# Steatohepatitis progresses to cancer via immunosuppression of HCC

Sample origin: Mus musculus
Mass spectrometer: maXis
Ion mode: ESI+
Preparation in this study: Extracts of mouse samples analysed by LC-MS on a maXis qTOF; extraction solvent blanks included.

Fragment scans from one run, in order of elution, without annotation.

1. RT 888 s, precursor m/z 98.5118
{"mass": [77.9986, 86.0068, 87.0037, 90.9458, 96.0089, 97.0096], "relInt": [99, 72, 987, 81, 1000, 66]}

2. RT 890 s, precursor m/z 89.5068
{"mass": [77.9983, 86.0066, 87.0040], "relInt": [44, 117, 1000]}

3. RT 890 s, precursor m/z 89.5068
{"mass": [77.9982, 86.0065, 87.0038], "relInt": [99, 99, 1000]}

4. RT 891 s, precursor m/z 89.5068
{"mass": [77.9982, 86.0058, 87.0036], "relInt": [103, 117, 1000]}

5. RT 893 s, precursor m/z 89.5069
{"mass": [77.9995, 86.0060, 87.0040], "relInt": [77, 148, 1000]}

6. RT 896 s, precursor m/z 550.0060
{"mass": [95.0127, 115.9595, 116.9609, 133.9705, 175.9872, 247.9299, 483.7315, 517.2486, 526.9933, 527.4948, 527.9890, 528.5019, 528.9976, 537.0064, 537.9913, 538.5047, 539.5071, 540.5070], "relInt": [60, 214, 73, 322, 48, 58, 64, 42, 1000, 171, 160, 43, 62, 132, 93, 92, 48, 73]}

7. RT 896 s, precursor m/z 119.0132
{"mass": [74.9548, 86.9441, 94.9450, 106.0259, 108.0091, 117.0126, 119.0118], "relInt": [347, 222, 236, 583, 389, 347, 1000]}

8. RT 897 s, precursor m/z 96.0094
{"mass": [77.9956, 84.9941, 86.0052, 87.0048, 88.9519, 90.9467, 96.0109], "relInt": [107, 49, 297, 1000, 73, 226, 281]}

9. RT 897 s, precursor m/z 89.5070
{"mass": [74.9346, 77.9986, 86.0064, 87.0045], "relInt": [56, 96, 51, 1000]}

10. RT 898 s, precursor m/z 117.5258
{"mass": [74.9377, 76.9309, 85.9418, 88.9320, 90.9422, 91.9497, 92.9476, 94.9435, 97.9693, 102.9436, 104.9386, 106.9912, 107.9474, 108.9617, 112.9567, 113.9482, 113.9639, 115.9416, 115.9626], "relInt": [497, 230, 141, 110, 147, 141, 361, 173, 120, 99, 141, 99, 152, 167, 120, 147, 471, 136, 1000]}

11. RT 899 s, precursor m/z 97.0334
{"mass": [77.9965, 82.9977, 86.0067, 87.0040, 88.0079, 90.9488, 95.0123], "relInt": [83, 45, 109, 1000, 47, 159, 68]}

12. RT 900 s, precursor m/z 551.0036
{"mass": [74.9315, 115.9583, 133.9708, 234.9286, 323.9333, 485.3171, 495.7627, 516.8845, 517.9692, 521.9833, 526.5009, 526.9263, 526.9918, 527.4950, 528.0013, 536.9974, 538.4982, 539.0050, 539.4941, 540.0123, 540.5106, 545.9675], "relInt": [78, 281, 234, 99, 76, 76, 78, 90, 102, 92, 166, 90, 1000, 149, 111, 142, 860, 196, 456, 97, 113, 87]}

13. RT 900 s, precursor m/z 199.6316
{"mass": [90.9474, 107.9498, 111.9693, 114.9718, 118.9417, 126.9482, 128.9510, 133.9753, 134.9565, 135.9460, 153.9539, 156.9632, 157.9763, 158.9608, 159.9445, 174.9804, 176.9700, 177.9569, 178.1084, 178.9679, 193.9695, 195.9640], "relInt": [96, 53, 65, 191, 132, 85, 196, 59, 52, 114, 59, 80, 54, 1000, 58, 84, 529, 220, 78, 62, 65, 252]}
